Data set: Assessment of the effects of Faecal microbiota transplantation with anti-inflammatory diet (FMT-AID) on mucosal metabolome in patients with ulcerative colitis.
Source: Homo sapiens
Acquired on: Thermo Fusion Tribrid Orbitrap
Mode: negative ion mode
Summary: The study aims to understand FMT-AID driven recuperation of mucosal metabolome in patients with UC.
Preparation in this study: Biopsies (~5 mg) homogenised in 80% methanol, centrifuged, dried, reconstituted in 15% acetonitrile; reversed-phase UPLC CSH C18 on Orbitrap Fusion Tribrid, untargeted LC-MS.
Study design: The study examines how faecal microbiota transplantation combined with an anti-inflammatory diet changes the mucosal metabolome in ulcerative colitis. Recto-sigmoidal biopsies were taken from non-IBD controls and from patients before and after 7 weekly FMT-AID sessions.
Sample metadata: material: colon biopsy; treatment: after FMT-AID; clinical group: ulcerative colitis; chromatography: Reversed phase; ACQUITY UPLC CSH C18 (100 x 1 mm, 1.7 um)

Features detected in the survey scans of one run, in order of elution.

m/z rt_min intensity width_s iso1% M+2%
289.895 12.39 1.0e4 24 - -
226.801 12.42 5.0e4 40 - -
115.923 12.42 2.4e4 45 - -
241.012 12.42 2.0e4 79 - -
322.115 12.42 1.8e4 104 - -
357.922 12.42 1.7e4 43 - -
384.863 12.42 1.2e4 28 - -
127.040 12.42 1.2e4 45 - -
143.935 12.42 1.2e4 23 - -
224.803 12.45 9.1e4 45 - -
138.980 12.45 6.7e4 61 - -
226.996 12.45 4.1e4 52 - -
253.919 12.45 2.8e4 45 - -
308.916 12.45 1.7e4 66 - -
114.990 12.45 1.5e4 64 - -
172.958 12.45 1.4e4 38 - -
142.996 12.45 1.3e4 14 - -
151.026 12.45 1.2e4 16 - -
179.035 12.45 1.1e4 18 - -
323.910 12.45 1.1e4 23 - -
121.944 12.48 4.8e4 69 - -
279.867 12.48 4.6e4 54 - -
306.919 12.48 4.5e4 67 - -
257.007 12.48 3.6e4 57 - -
118.933 12.48 2.9e4 48 - -
329.849 12.48 2.8e4 50 - -
346.056 12.48 2.5e4 43 - -
138.860 12.48 2.4e4 49 - -
438.567 12.48 2.2e4 54 - -
331.846 12.48 1.9e4 42 - -
238.937 12.48 1.8e4 57 - -
332.922 12.48 1.3e4 60 - -
168.991 12.48 1.1e4 39 - -
152.925 12.48 1.1e4 26 - -
251.872 12.48 1.0e4 23 - -
163.897 12.50 1.9e5 74 - -
119.947 12.50 1.5e5 76 - -
233.861 12.50 7.7e4 52 - -
238.932 12.50 6.3e4 76 - -
136.964 12.50 6.0e4 56 - -
